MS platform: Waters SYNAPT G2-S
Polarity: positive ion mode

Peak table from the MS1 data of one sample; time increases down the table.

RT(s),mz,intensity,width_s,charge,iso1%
1160,311.203,6.3e2,78,-,-
1160,125.082,5.7e2,81,-,-
1160,709.124,5.1e2,66,-,-
1160,665.416,4.9e2,41,-,-
1160,238.195,3.6e2,32,-,-
1164,804.250,1.0e3,53,-,-
1164,281.186,6.8e2,24,-,-
1164,838.777,6.6e2,69,-,-
1164,552.630,6.4e2,81,-,-
1164,261.194,5.8e2,54,-,-
1164,577.364,5.0e2,53,-,-
1164,547.396,4.1e2,34,-,-
1164,513.413,3.8e2,64,-,-
1169,459.277,7.1e2,57,-,-
1169,652.407,6.7e2,184,-,-
1169,441.317,5.4e2,37,-,-
1169,482.404,5.4e2,37,-,-
1169,526.427,5.4e2,20,-,-
1169,311.267,5.2e2,57,-,-
1169,846.748,5.0e2,37,-,-
1169,672.521,4.4e2,42,-,-
1172,848.755,1.0e3,36,-,-
1172,342.019,8.1e2,25,-,-
1172,271.151,7.5e2,69,-,-
1172,787.595,6.7e2,139,-,-
1172,328.206,6.3e2,37,-,-
1172,423.238,5.8e2,69,-,-
1172,202.180,5.1e2,37,-,-
1172,781.700,4.5e2,29,-,-
1177,794.709,8.4e2,37,-,-
1177,149.095,4.6e2,69,-,-
1177,134.069,4.5e2,34,-,-
1177,207.149,4.4e2,42,-,-
1177,236.201,4.2e2,57,-,-
1177,381.108,4.1e2,62,-,-
1181,231.250,8.8e2,377,-,-
1181,570.594,5.1e2,25,-,-
1181,225.159,3.6e2,49,-,-
1185,838.219,7.1e2,32,-,-
1185,838.762,5.4e2,89,-,-
1185,760.572,5.2e2,42,-,-
1185,389.249,5.2e2,54,-,-
1185,489.318,4.8e2,34,-,-
1189,193.145,1.0e3,234,-,-
1189,837.245,7.0e2,32,-,-
1189,376.356,7.0e2,29,-,-
1189,782.722,6.8e2,78,-,-
1189,644.491,6.5e2,66,-,-
1189,502.371,6.1e2,66,-,-
1189,315.174,6.0e2,24,-,-
1189,280.096,6.0e2,83,-,-
1189,250.191,5.5e2,36,-,-
1189,509.357,4.6e2,36,-,-
1189,792.663,4.4e2,44,-,-
1189,349.327,3.7e2,25,-,-
1189,435.365,3.5e2,45,-,-
1193,786.587,8.8e2,66,-,-
1193,782.150,8.6e2,25,-,-
1193,320.715,6.2e2,135,-,-
1193,783.136,5.4e2,53,-,-
1193,694.181,5.2e2,69,-,-
1193,410.182,4.1e2,25,-,-
1193,732.540,3.4e2,45,-,-
1193,517.346,3.4e2,25,-,-
1197,729.220,7.6e2,157,-,-
1197,239.175,6.9e2,57,-,-
1197,821.729,6.8e2,54,-,-
1197,291.992,5.0e2,41,-,-
1197,298.347,4.8e2,33,-,-
1201,632.108,6.5e2,102,-,-
1201,319.282,6.0e2,147,-,-
1201,828.509,4.3e2,29,-,-
1206,608.380,7.2e2,168,-,-
1206,327.072,7.0e2,32,-,-
1206,533.342,6.9e2,74,-,-
1206,335.166,6.8e2,74,-,-
1206,489.310,6.0e2,20,-,-
1206,585.282,5.6e2,94,-,-
1206,828.255,4.8e2,22,-,-
1206,469.387,4.4e2,54,-,-
1206,311.269,3.0e2,32,-,-
1209,129.102,8.5e2,98,-,-
1209,822.741,8.5e2,123,-,-
1209,320.293,7.0e2,91,-,-
1209,523.597,6.9e2,118,-,-
1209,405.220,5.5e2,61,-,-
1209,810.758,5.4e2,41,-,-
1209,370.384,4.3e2,29,-,-
1209,117.091,4.3e2,45,-,-
1209,494.409,4.3e2,69,-,-
1214,155.087,9.1e2,94,-,-
1214,520.325,7.6e2,66,-,-
1214,496.418,6.7e2,205,-,-
1214,708.116,6.2e2,52,1,69
1214,680.476,5.2e2,29,-,-
1214,700.558,5.0e2,94,-,-
1214,250.189,4.9e2,77,-,-
1214,526.424,4.8e2,41,-,-
1214,389.257,4.1e2,25,-,-
1214,246.784,3.9e2,29,-,-
1214,331.149,3.9e2,37,-,-
1218,556.442,6.4e2,32,-,-
1218,328.209,6.0e2,94,-,-
1218,234.188,5.0e2,40,-,-
1218,473.320,4.3e2,20,-,-
1218,175.146,3.9e2,29,-,-
1218,746.556,3.8e2,32,-,-
1218,290.174,3.6e2,15,-,-
1218,479.274,3.5e2,49,-,-
1218,458.346,3.1e2,32,-,-
1218,164.107,2.7e2,36,-,-
1221,170.128,7.9e2,131,-,-
1221,497.232,7.8e2,131,-,-
1221,211.180,7.0e2,98,-,-
1221,252.170,6.5e2,86,-,-
1221,193.169,5.1e2,25,-,-
1221,846.747,4.2e2,33,-,-
1221,371.326,3.9e2,69,-,-
1221,369.426,3.7e2,57,-,-
1226,241.271,6.9e2,94,-,-
1226,270.314,4.9e2,73,-,-
1226,566.620,3.3e2,33,-,-
1230,665.454,5.5e2,86,-,-
1230,520.136,4.2e2,32,-,-
1234,658.506,6.6e2,255,-,-
1234,621.390,5.1e2,131,-,-
1234,716.545,3.4e2,45,-,-
1234,253.142,3.4e2,25,-,-
1238,125.072,1.0e3,37,-,-
1238,395.310,4.9e2,24,-,-
1238,434.311,3.6e2,25,-,-
1238,761.387,3.5e2,29,-,-
1243,117.114,1.1e3,54,-,-
1243,374.338,6.8e2,79,-,-
1243,457.301,6.4e2,135,-,-
1243,750.559,4.9e2,69,-,-
1243,549.482,3.3e2,32,-,-
1246,780.155,7.2e2,33,-,-
1246,711.210,6.0e2,52,-,-
1246,591.383,5.0e2,62,-,-
1246,753.473,4.5e2,49,-,-
1250,122.980,5.0e2,101,-,-
1250,832.630,4.4e2,25,-,-
1250,570.592,4.3e2,29,-,-
1250,371.323,4.2e2,25,-,-
1258,318.278,5.0e2,103,-,-
1258,264.196,4.6e2,42,-,-
1258,684.555,4.4e2,52,-,-
1258,634.446,4.0e2,29,-,-
1258,126.021,3.6e2,20,-,-
1263,223.216,8.3e2,328,-,-
1263,224.059,6.3e2,73,-,-
1263,367.153,5.0e2,50,-,-
1263,635.410,4.5e2,50,-,-
1263,843.679,3.4e2,20,-,-
1266,786.596,9.8e2,197,-,-
1266,672.518,6.6e2,102,-,-
1266,836.753,6.4e2,123,-,-
1266,615.179,6.1e2,61,-,-
1266,644.486,5.4e2,123,-,-
1271,820.731,8.6e2,111,-,-
1271,680.477,6.1e2,25,-,-
1271,505.104,5.1e2,52,-,-
1271,806.716,3.7e2,20,-,-
1275,322.132,5.6e2,57,-,-
1275,633.107,4.9e2,172,-,-
1275,149.045,4.2e2,37,-,-
1275,369.427,4.0e2,89,-,-
1275,184.180,3.9e2,29,-,-
1275,355.215,3.8e2,45,-,-
1275,237.079,3.3e2,40,-,-
1275,370.386,3.2e2,29,-,-
1275,124.964,3.0e2,24,-,-
1278,614.481,6.8e2,42,-,-
1278,459.277,6.4e2,138,-,-
1278,349.177,4.9e2,62,-,-
1278,590.419,4.8e2,54,-,-
1278,373.221,4.5e2,77,-,-
1278,809.729,4.5e2,74,-,-
1278,516.538,4.5e2,66,-,-
1283,222.169,1.0e3,118,-,-
1283,225.194,6.3e2,66,-,-
1283,740.455,5.7e2,175,-,-
1283,193.170,5.5e2,29,-,-
1283,483.174,4.4e2,57,-,-
1283,482.400,4.2e2,65,-,-
1283,220.170,4.2e2,77,-,-
1283,117.091,3.9e2,33,-,-
1283,132.056,3.7e2,94,-,-
1287,546.396,7.4e2,49,-,-
1287,309.188,6.0e2,114,-,-
1287,783.153,5.9e2,29,-,-
1287,567.326,5.9e2,176,-,-
1287,181.134,5.4e2,37,-,-
1287,431.083,5.1e2,37,-,-
1287,309.225,4.6e2,57,-,-
1287,277.191,4.5e2,24,-,-
1287,811.747,4.1e2,22,-,-
1287,393.206,3.9e2,61,-,-
1291,512.411,9.4e2,165,-,-
1291,323.194,6.4e2,69,-,-
1291,424.361,5.1e2,45,-,-
1291,372.063,3.6e2,86,-,-
1295,328.208,8.7e2,37,-,-
1295,313.320,7.1e2,184,-,-
1295,838.772,6.6e2,86,-,-
1295,119.088,6.0e2,131,-,-
1295,340.393,5.8e2,37,-,-
1295,632.110,4.8e2,221,-,-
1295,367.154,4.8e2,20,-,-
1295,268.976,4.5e2,33,-,-
1295,164.107,4.4e2,33,-,-
1295,561.373,4.2e2,45,-,-
1295,250.191,4.2e2,32,-,-
1295,178.873,4.0e2,54,-,-
1300,509.356,6.0e2,62,-,-
1300,688.514,4.9e2,94,-,-
1300,693.447,4.2e2,54,-,-
1303,600.466,6.6e2,172,-,-
1303,227.199,4.1e2,66,-,-
1307,533.342,8.6e2,106,-,-
1307,297.216,6.3e2,78,-,-
1307,282.203,4.6e2,32,-,-
1307,332.210,4.2e2,15,-,-
1307,828.262,4.1e2,29,-,-
1312,782.714,6.7e2,172,-,-
1312,831.673,6.5e2,45,-,-
1312,658.506,5.9e2,33,-,-
1312,768.697,5.3e2,57,-,-
1312,137.096,4.5e2,41,-,-
1312,527.241,4.5e2,82,-,-
1312,283.261,4.0e2,69,-,-
1312,345.166,3.9e2,52,-,-
1315,355.287,7.5e2,57,-,-
1315,711.211,5.4e2,49,-,-
1315,843.679,4.7e2,17,-,-
1315,835.748,4.6e2,103,-,-
1315,252.169,4.3e2,44,-,-
1315,231.120,3.6e2,25,-,-
1320,729.219,5.4e2,57,-,-
1320,605.394,5.4e2,89,-,-
1320,166.108,4.5e2,32,-,-
1320,184.181,4.0e2,29,-,-
1320,264.195,3.9e2,57,-,-
1324,285.291,4.6e2,41,-,-
1324,261.195,4.4e2,89,-,-
1324,323.127,4.4e2,32,-,-
1324,607.388,3.4e2,37,-,-
1324,546.394,3.3e2,20,-,-
1328,423.239,6.3e2,106,-,-
1328,181.132,5.9e2,52,-,-
1328,570.593,5.9e2,150,-,-
1328,266.194,5.2e2,49,-,-
1328,503.098,4.7e2,32,-,-
1328,702.412,3.5e2,37,-,-
1332,836.770,6.9e2,36,-,-
1332,322.211,6.0e2,45,-,-
1332,523.300,5.3e2,172,-,-
1336,362.365,7.2e2,29,-,-
1336,280.190,7.1e2,270,-,-
1336,224.127,7.0e2,212,-,-
1336,274.170,6.9e2,114,-,-
1336,797.734,6.5e2,64,-,-
1336,409.274,5.7e2,29,-,-
1336,391.339,5.6e2,41,-,-
1336,296.293,5.0e2,45,-,-
1336,335.166,4.7e2,33,-,-
1336,234.080,4.6e2,29,-,-
1336,517.348,3.9e2,29,-,-
1336,824.774,3.7e2,15,-,-
1336,265.019,3.5e2,29,-,-
1340,389.250,6.9e2,131,-,-
1340,349.329,4.1e2,29,-,-
1340,750.516,3.8e2,33,-,-
1340,290.175,3.4e2,49,-,-
1344,230.151,7.7e2,41,-,-
1344,181.159,7.1e2,82,-,-
1344,710.190,6.4e2,37,-,-
1344,764.217,6.0e2,29,-,-
1344,817.654,4.8e2,115,-,-
1344,164.128,4.7e2,17,-,-
1349,849.770,6.3e2,33,-,-
1349,373.217,5.7e2,37,-,-
1349,311.202,5.6e2,118,-,-
1349,845.686,5.5e2,24,-,-
1349,233.163,4.7e2,99,-,-
1349,441.318,4.5e2,20,-,-
1349,129.102,4.5e2,103,-,-
1349,236.200,3.8e2,45,-,-
1352,240.986,5.9e2,45,-,-
1352,584.468,4.7e2,29,-,-
1352,212.164,4.7e2,69,-,-
1357,837.765,6.1e2,64,-,-
1357,690.191,6.0e2,66,-,-
1357,611.352,5.7e2,286,-,-
1357,237.159,5.4e2,101,-,-
1357,118.066,5.3e2,49,-,-
1357,225.160,5.2e2,150,-,-
1357,424.362,4.0e2,52,-,-
1361,709.123,9.3e2,152,-,-
1361,843.671,4.9e2,37,-,-
1361,307.200,4.7e2,98,-,-
1361,211.181,4.1e2,54,-,-
1364,838.233,8.9e2,94,-,-
1364,454.210,6.0e2,118,-,-
1364,235.181,4.8e2,86,-,-
1364,250.180,4.6e2,41,-,-
1364,445.224,4.5e2,49,-,-
1364,438.345,3.8e2,45,-,-
1369,520.331,6.7e2,74,-,-
1369,665.418,6.3e2,114,-,-
1369,241.234,6.1e2,106,-,-
1369,164.107,4.8e2,61,-,-
1369,253.142,4.1e2,45,-,-
1373,315.176,8.3e2,126,-,-
1373,401.260,6.2e2,49,-,-
1373,761.390,6.0e2,50,-,-
1373,231.120,5.5e2,29,-,-
1373,430.240,5.4e2,66,-,-
1373,157.975,4.9e2,106,-,-
1373,672.520,4.9e2,42,-,-
1377,552.630,5.1e2,140,-,-
1377,198.991,4.2e2,49,-,-
1377,332.210,4.0e2,25,-,-
1381,230.152,6.8e2,37,-,-
1381,673.338,6.0e2,103,-,-
1381,841.656,5.0e2,36,-,-
1381,234.081,4.6e2,45,-,-
1381,109.102,4.4e2,33,-,-
1381,835.747,4.2e2,41,-,-
1381,135.118,3.7e2,25,-,-
1381,644.486,3.4e2,37,-,-
1386,246.124,7.0e2,69,-,-
1386,413.263,7.0e2,217,-,-
1386,296.293,5.3e2,34,-,-
1386,523.596,5.1e2,54,-,-
1386,223.063,4.8e2,37,-,-
1386,291.994,4.4e2,106,-,-
1389,845.693,6.5e2,123,-,-
1389,409.274,6.1e2,45,-,-
1389,351.140,6.0e2,74,-,-
1389,504.106,5.4e2,160,-,-
1389,591.384,4.9e2,52,-,-
1389,431.085,4.8e2,20,-,-
1393,503.106,9.4e2,32,-,-
1393,297.216,6.2e2,90,-,-
1393,215.125,5.1e2,52,-,-
1398,459.281,6.3e2,69,-,-
1398,389.190,5.7e2,98,-,-
1398,805.245,5.7e2,29,-,-
1398,665.419,5.5e2,17,-,-
1398,764.218,5.4e2,24,-,-
1398,179.117,4.7e2,49,-,-
1398,441.316,4.2e2,25,-,-
1398,101.060,3.9e2,126,-,-
1401,701.411,9.4e2,49,-,-
1401,366.158,8.0e2,61,-,-
1401,527.244,6.5e2,115,-,-
1401,405.223,6.4e2,148,-,-
1401,322.209,6.4e2,69,-,-
1401,824.751,5.8e2,41,-,-
1401,268.977,4.5e2,20,-,-
1401,379.192,4.4e2,41,-,-
1401,523.468,4.4e2,49,-,-
1401,570.454,4.1e2,94,-,-
1401,686.542,3.9e2,36,-,-
1401,353.076,3.5e2,57,-,-
1401,621.356,3.4e2,37,-,-
1401,792.706,3.2e2,29,-,-
1406,533.339,9.4e2,82,-,-
1406,264.195,5.9e2,45,-,-
1406,371.325,5.3e2,41,-,-
1406,237.079,4.8e2,25,-,-
1406,391.339,4.5e2,49,-,-
1406,828.256,4.4e2,24,-,-
1406,367.154,3.7e2,37,-,-
1410,381.250,6.1e2,41,-,-
1410,324.985,6.1e2,57,-,-
1410,808.730,5.9e2,167,-,-
1410,788.603,5.1e2,66,-,-
1410,369.426,4.8e2,25,-,-
1410,571.268,4.6e2,45,-,-
1410,505.101,3.9e2,61,-,-
1414,768.702,5.0e2,73,-,-
1414,681.480,4.3e2,25,-,-
1414,335.339,4.3e2,37,-,-
1414,389.393,3.7e2,29,-,-
1414,101.009,3.4e2,17,-,-
1418,239.147,7.6e2,42,-,-
1418,323.195,6.4e2,122,-,-
1418,323.129,5.6e2,29,-,-
1418,816.636,4.9e2,66,-,-
1418,685.435,4.4e2,37,-,-
1418,607.390,4.3e2,33,-,-
1418,340.392,3.4e2,41,-,-
1422,341.348,7.0e2,41,-,-
1422,551.500,5.8e2,177,-,-
1422,820.732,5.2e2,62,-,-
1422,210.175,4.5e2,44,-,-
1422,815.645,4.4e2,57,-,-
